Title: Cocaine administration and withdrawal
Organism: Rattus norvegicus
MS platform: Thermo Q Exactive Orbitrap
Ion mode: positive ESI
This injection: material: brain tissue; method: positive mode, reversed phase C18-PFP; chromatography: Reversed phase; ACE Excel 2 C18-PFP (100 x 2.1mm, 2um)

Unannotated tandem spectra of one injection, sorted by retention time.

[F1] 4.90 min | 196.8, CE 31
179.1 | 1000
178.0 | 531
168.2 | 143
167.2 | 114
165.1 | 201
164.0 | 788
154.1 | 437
153.0 | 128
152.1 | 141
151.1 | 416
150.1 | 532
141.2 | 126
137.2 | 198
123.0 | 223

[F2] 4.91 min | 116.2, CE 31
84.1 | 40
70.1 | 1000

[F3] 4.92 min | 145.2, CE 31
127.1 | 610
103.1 | 58
99.1 | 60
86.2 | 66
85.1 | 1000

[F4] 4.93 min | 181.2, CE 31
163.1 | 49
162.0 | 36
149.1 | 103
135.1 | 251
134.1 | 1000
133.2 | 615
132.3 | 58

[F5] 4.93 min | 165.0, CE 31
134.0 | 32
133.0 | 1000
132.0 | 102

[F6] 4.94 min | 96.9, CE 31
97.1 | 128
79.1 | 340
70.4 | 32
69.2 | 971
68.1 | 194
55.2 | 1000

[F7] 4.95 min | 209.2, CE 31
209.1 | 624
195.2 | 121
194.1 | 1000

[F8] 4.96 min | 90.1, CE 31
73.2 | 58
72.1 | 1000
62.1 | 550
61.2 | 297
60.2 | 31

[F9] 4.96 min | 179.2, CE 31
161.2 | 272
137.2 | 84
135.2 | 193
133.2 | 87
123.0 | 317
121.2 | 96
119.1 | 349
110.1 | 62
109.1 | 1000
105.1 | 182
95.1 | 636
83.2 | 80
81.2 | 184
69.1 | 82

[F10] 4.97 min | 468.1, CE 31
458.7 | 87
451.1 | 1000
450.3 | 232
449.3 | 147
439.0 | 56
437.4 | 48
436.4 | 74
435.0 | 103
424.6 | 48
423.2 | 51
422.2 | 66
421.0 | 75
393.3 | 65
383.4 | 193

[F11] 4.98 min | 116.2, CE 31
84.0 | 48
70.1 | 1000

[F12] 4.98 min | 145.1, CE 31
127.1 | 576
103.2 | 49
99.1 | 55
86.2 | 66
85.1 | 1000

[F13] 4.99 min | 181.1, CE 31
163.1 | 57
162.0 | 46
149.1 | 96
135.2 | 234
134.1 | 1000
133.2 | 625
132.3 | 51

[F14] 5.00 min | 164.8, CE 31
134.0 | 36
133.1 | 1000
132.0 | 117

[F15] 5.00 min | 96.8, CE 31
97.0 | 65
82.1 | 61
79.2 | 120
69.1 | 1000
68.1 | 72
55.2 | 738

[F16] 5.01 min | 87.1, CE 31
69.2 | 1000
57.2 | 120
55.2 | 810

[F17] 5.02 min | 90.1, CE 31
73.2 | 47
72.2 | 1000
68.8 | 37
62.1 | 485
61.4 | 359
58.0 | 48

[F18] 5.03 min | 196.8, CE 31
179.1 | 466
178.1 | 311
169.1 | 172
168.1 | 1000
167.1 | 351
165.1 | 84
164.0 | 247
154.1 | 257
153.1 | 55
152.1 | 64
151.1 | 153
150.1 | 124
141.2 | 140
137.2 | 122

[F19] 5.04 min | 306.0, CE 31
288.9 | 1000
287.2 | 263
279.0 | 39
277.0 | 60
275.1 | 74
273.1 | 120
271.1 | 296
269.2 | 38
262.8 | 55
261.1 | 61
259.1 | 97
248.9 | 52
217.0 | 61
144.9 | 77

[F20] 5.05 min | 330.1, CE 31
295.2 | 1000

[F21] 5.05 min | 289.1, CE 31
275.0 | 153
272.0 | 151
271.2 | 737
270.2 | 1000
261.2 | 122
260.1 | 132
257.0 | 484
256.3 | 173
245.1 | 237
243.1 | 345
242.1 | 185
217.1 | 136
145.0 | 743
144.3 | 183

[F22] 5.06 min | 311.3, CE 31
311.4 | 1000
294.2 | 90
293.2 | 736
292.2 | 227
282.1 | 142
279.1 | 263
278.3 | 360
268.2 | 81
267.1 | 107
265.1 | 225
236.8 | 114
219.3 | 133
195.1 | 102
167.0 | 273

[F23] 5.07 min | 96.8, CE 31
96.8 | 78
79.3 | 129
69.1 | 1000
68.2 | 69
67.1 | 43
55.2 | 986

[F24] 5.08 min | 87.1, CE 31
69.1 | 615
57.1 | 105
55.1 | 1000

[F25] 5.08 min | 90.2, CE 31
90.2 | 51
73.2 | 49
72.1 | 1000
62.2 | 349
61.6 | 340
60.5 | 68
58.2 | 56

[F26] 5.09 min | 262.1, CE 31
262.2 | 520
245.2 | 759
244.2 | 528
243.1 | 1000
233.1 | 720
231.0 | 296
230.0 | 645
229.1 | 707
219.1 | 594
217.1 | 377
215.1 | 444
205.2 | 324
203.1 | 337
201.1 | 323

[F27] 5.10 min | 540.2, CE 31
527.9 | 191
526.9 | 146
523.2 | 1000
522.4 | 239
521.3 | 540
509.5 | 204
508.2 | 132
507.4 | 258
506.8 | 160
496.5 | 129
495.4 | 186
493.2 | 226
475.5 | 131
399.0 | 144

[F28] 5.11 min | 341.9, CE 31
326.1 | 49
325.1 | 1000
324.4 | 322
323.2 | 200
313.1 | 73
311.2 | 64
310.2 | 132
309.0 | 187
297.2 | 52
296.1 | 60
295.1 | 225
285.2 | 52
284.4 | 44
239.1 | 173

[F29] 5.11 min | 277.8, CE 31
262.7 | 65
260.2 | 164
259.2 | 1000
249.0 | 79
246.1 | 60
245.0 | 186
241.2 | 394
235.2 | 367
231.0 | 130
221.2 | 108
220.1 | 79
219.1 | 509
217.2 | 77
201.2 | 487

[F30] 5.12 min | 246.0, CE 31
237.6 | 118
229.1 | 1000
228.3 | 499
227.1 | 322
217.1 | 64
215.0 | 88
213.0 | 123
203.0 | 79
201.0 | 80
200.1 | 105
199.0 | 190
156.1 | 129
113.1 | 55
84.1 | 55

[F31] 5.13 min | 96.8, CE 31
88.9 | 115
79.2 | 263
69.2 | 1000
55.2 | 508

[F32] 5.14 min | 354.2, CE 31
336.7 | 265
175.0 | 1000
174.3 | 146
103.1 | 879

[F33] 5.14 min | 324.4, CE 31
307.3 | 194
306.4 | 1000
305.3 | 309
304.4 | 75
288.3 | 239
287.3 | 169
286.2 | 85
280.3 | 78
262.3 | 75
244.3 | 69
239.2 | 69
221.2 | 126
113.2 | 86
100.1 | 376

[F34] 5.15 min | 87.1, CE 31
69.1 | 593
57.2 | 88
55.1 | 1000

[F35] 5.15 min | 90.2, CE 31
73.2 | 54
72.1 | 1000
61.8 | 635
61.0 | 84
60.2 | 34
58.2 | 35

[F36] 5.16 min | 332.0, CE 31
314.5 | 30
297.1 | 1000

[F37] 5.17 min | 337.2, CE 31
337.4 | 232
321.9 | 81
319.9 | 71
319.0 | 1000
309.2 | 62
306.1 | 110
305.0 | 347
304.2 | 146
293.1 | 130
277.2 | 112
264.3 | 78
263.3 | 728
239.5 | 68
197.1 | 99

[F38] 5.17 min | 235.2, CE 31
180.1 | 84
179.1 | 1000

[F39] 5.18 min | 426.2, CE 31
390.9 | 113
390.1 | 45
373.2 | 1000
355.3 | 187

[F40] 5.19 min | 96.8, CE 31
81.3 | 171
80.2 | 114
79.2 | 158
69.3 | 909
55.2 | 1000

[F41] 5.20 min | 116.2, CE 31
70.1 | 1000

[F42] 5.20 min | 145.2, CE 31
127.1 | 544
103.2 | 47
99.2 | 41
86.1 | 72
85.1 | 1000

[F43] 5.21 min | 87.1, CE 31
69.2 | 622
57.2 | 131
55.1 | 1000

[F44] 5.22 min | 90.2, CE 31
90.1 | 68
73.2 | 74
72.1 | 1000
62.0 | 524
61.1 | 193
58.2 | 39

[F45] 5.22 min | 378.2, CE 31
360.9 | 1000
289.1 | 267
288.4 | 66
216.7 | 154
144.9 | 272

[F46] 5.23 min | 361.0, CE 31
361.2 | 1000
359.1 | 129
344.3 | 342
343.2 | 633
342.0 | 186
333.2 | 252
331.2 | 180
329.2 | 241
328.3 | 147
316.4 | 184
315.2 | 451
300.3 | 160
289.1 | 125
269.4 | 190

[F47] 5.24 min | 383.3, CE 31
383.4 | 1000
365.2 | 473
364.1 | 68
352.4 | 63
349.8 | 111
349.1 | 76
336.9 | 206
333.8 | 64
319.1 | 76
312.8 | 108
311.2 | 271
293.1 | 143
212.7 | 132
210.1 | 120

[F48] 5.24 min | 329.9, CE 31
313.1 | 438
311.4 | 815
303.1 | 343
301.1 | 1000
300.1 | 276
299.1 | 529
297.1 | 840
287.1 | 626
285.0 | 339
283.1 | 281
273.0 | 307
269.1 | 279
245.4 | 408
244.2 | 386

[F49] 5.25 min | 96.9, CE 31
79.1 | 1000
69.2 | 868

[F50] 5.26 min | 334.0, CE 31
317.3 | 166
316.5 | 130
315.2 | 147
305.2 | 63
303.1 | 85
302.4 | 43
301.2 | 87
299.2 | 1000
291.1 | 35
289.1 | 60
288.0 | 42
277.3 | 41
273.0 | 47

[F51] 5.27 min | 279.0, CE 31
219.2 | 79
204.9 | 1000
149.0 | 265

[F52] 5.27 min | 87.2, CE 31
69.2 | 562
57.1 | 81
55.1 | 1000

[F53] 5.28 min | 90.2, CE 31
73.2 | 74
72.1 | 1000
62.0 | 684
60.9 | 124
58.2 | 39

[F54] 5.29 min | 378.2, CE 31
361.0 | 1000
360.3 | 127
288.9 | 385
216.7 | 154
216.0 | 61
144.9 | 310

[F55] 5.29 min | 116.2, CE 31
70.1 | 1000

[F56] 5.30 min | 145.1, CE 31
127.1 | 510
103.1 | 51
99.1 | 39
86.2 | 57
85.1 | 1000

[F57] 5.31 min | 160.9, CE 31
144.1 | 31
143.0 | 127
142.0 | 45
133.1 | 50
129.1 | 1000
128.1 | 85
118.1 | 36
117.1 | 36
114.2 | 35

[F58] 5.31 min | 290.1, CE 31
273.0 | 1000
272.4 | 176
271.1 | 104
258.1 | 31
257.0 | 54
245.1 | 31

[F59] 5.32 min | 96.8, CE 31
79.1 | 163
69.3 | 616
67.3 | 39
55.2 | 1000

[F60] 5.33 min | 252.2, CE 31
234.1 | 97
233.2 | 161
225.0 | 46
224.0 | 95
223.0 | 1000
209.2 | 49
207.1 | 45
191.0 | 52
177.1 | 33

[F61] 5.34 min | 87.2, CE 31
69.1 | 582
57.1 | 90
55.1 | 1000

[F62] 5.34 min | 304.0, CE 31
289.2 | 178
287.1 | 629
286.3 | 467
285.1 | 1000
275.1 | 331
273.1 | 229
272.1 | 334
271.1 | 802
261.2 | 251
259.0 | 321
257.1 | 524
247.1 | 238
243.1 | 284
229.2 | 311

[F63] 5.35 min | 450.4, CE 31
432.9 | 1000
361.1 | 78
288.9 | 374
216.7 | 138
144.9 | 186

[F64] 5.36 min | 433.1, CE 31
416.1 | 465
415.2 | 845
414.1 | 535
410.4 | 229
405.3 | 467
403.2 | 217
401.2 | 704
391.0 | 413
390.0 | 234
388.3 | 242
373.0 | 1000
289.2 | 331
223.4 | 279
144.9 | 217

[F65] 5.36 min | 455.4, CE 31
455.4 | 819
446.9 | 103
445.8 | 144
438.0 | 320
437.1 | 1000
418.5 | 126
383.2 | 194
325.4 | 121
314.1 | 44
313.2 | 81
292.1 | 194
215.4 | 31
147.8 | 43
146.5 | 31

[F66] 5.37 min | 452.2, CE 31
435.1 | 78
434.0 | 1000
361.8 | 53
289.9 | 163
289.1 | 151
217.5 | 63
216.7 | 56
146.0 | 45
145.0 | 97

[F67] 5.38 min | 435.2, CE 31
435.5 | 405
420.9 | 586
417.4 | 1000
416.3 | 817
408.1 | 471
406.3 | 375
405.3 | 759
403.1 | 631
392.1 | 256
379.1 | 542
374.6 | 269
306.4 | 226
305.3 | 298
197.0 | 222

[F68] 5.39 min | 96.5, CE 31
96.8 | 72
81.0 | 227
78.9 | 270
69.2 | 1000
55.1 | 239

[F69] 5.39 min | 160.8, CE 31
143.1 | 147
142.3 | 94
133.2 | 54
132.3 | 31
129.0 | 1000
128.1 | 118
119.2 | 32
118.1 | 55
117.2 | 45
115.1 | 39
114.4 | 46

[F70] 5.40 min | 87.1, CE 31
69.2 | 633
57.0 | 95
55.1 | 1000

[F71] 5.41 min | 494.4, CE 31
476.3 | 1000
184.2 | 321

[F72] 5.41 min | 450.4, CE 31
432.9 | 1000
360.9 | 81
288.9 | 371
216.9 | 89
216.0 | 38
145.1 | 144
144.4 | 38

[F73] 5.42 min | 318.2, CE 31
301.2 | 522
300.2 | 275
299.1 | 773
289.1 | 419
287.2 | 414
285.1 | 1000
273.0 | 310
271.1 | 431
261.2 | 256
259.1 | 295
257.2 | 411
244.3 | 245
203.1 | 221
175.1 | 262

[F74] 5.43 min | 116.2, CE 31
70.1 | 1000

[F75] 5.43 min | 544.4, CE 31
527.4 | 31
526.4 | 1000
184.1 | 313

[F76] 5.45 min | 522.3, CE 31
505.0 | 1000
504.4 | 130
503.4 | 101
432.9 | 113
361.0 | 116
288.9 | 499
216.7 | 149
184.1 | 30

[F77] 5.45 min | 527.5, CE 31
527.4 | 638
518.2 | 126
510.2 | 137
509.2 | 1000
500.8 | 99
482.1 | 130
481.1 | 138
473.4 | 142
468.5 | 101
464.2 | 93
455.4 | 94
347.3 | 76
273.3 | 110
184.0 | 84

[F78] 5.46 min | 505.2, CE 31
505.4 | 244
494.9 | 171
489.3 | 159
487.3 | 444
486.2 | 229
475.1 | 366
473.6 | 193
472.9 | 1000
459.1 | 200
445.1 | 293
428.0 | 168
338.5 | 209
299.0 | 171
297.2 | 150

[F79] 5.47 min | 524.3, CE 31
507.1 | 113
506.0 | 1000
505.2 | 103
434.0 | 86
433.1 | 45
361.9 | 90
360.8 | 50
289.9 | 211
289.0 | 210
217.9 | 34
216.6 | 69

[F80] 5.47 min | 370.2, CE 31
353.4 | 218
351.3 | 1000
338.9 | 284
337.9 | 255
337.1 | 443
313.1 | 351
310.9 | 576
299.2 | 374
296.4 | 684
293.1 | 230
281.1 | 441
272.3 | 210
270.6 | 175
261.2 | 490

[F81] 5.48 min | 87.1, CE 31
69.1 | 570
57.1 | 90
55.1 | 1000

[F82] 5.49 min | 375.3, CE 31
360.2 | 237
358.1 | 513
357.3 | 1000
356.5 | 461
346.2 | 247
343.2 | 617
342.3 | 459
330.8 | 546
329.3 | 356
325.3 | 291
307.0 | 395
301.3 | 348
283.4 | 369
199.2 | 229

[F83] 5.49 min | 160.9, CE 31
143.1 | 109
142.1 | 47
129.0 | 1000
128.0 | 69
118.2 | 38
117.0 | 35

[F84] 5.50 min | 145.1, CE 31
127.1 | 495
103.2 | 49
101.1 | 34
99.2 | 31
86.1 | 76
85.1 | 1000

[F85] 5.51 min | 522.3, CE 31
505.1 | 765
504.4 | 761
489.2 | 39
432.8 | 87
360.9 | 104
289.1 | 282
288.5 | 127
216.4 | 113
184.2 | 1000

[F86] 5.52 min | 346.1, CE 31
329.1 | 1000
313.0 | 56
311.2 | 242

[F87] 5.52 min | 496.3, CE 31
478.3 | 1000
184.1 | 342

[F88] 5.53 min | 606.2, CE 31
604.6 | 81
589.3 | 1000
588.2 | 368
587.1 | 707
574.5 | 33
573.5 | 126
572.5 | 50
571.4 | 371
560.2 | 30
557.5 | 51
556.4 | 146
555.3 | 154
335.1 | 69
311.4 | 72

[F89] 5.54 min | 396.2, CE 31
379.2 | 1000
361.3 | 112
287.2 | 498
269.3 | 169

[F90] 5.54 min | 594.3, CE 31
577.0 | 1000
576.3 | 105
504.9 | 157
432.9 | 251
361.0 | 188
360.4 | 64
289.0 | 574
288.4 | 114
216.7 | 131

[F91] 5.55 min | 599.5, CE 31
599.5 | 953
582.4 | 213
581.2 | 1000
580.6 | 395
569.1 | 85
566.7 | 141
563.3 | 81
528.5 | 94
527.3 | 213
464.4 | 93
363.1 | 105
292.8 | 129
291.2 | 115
290.0 | 337
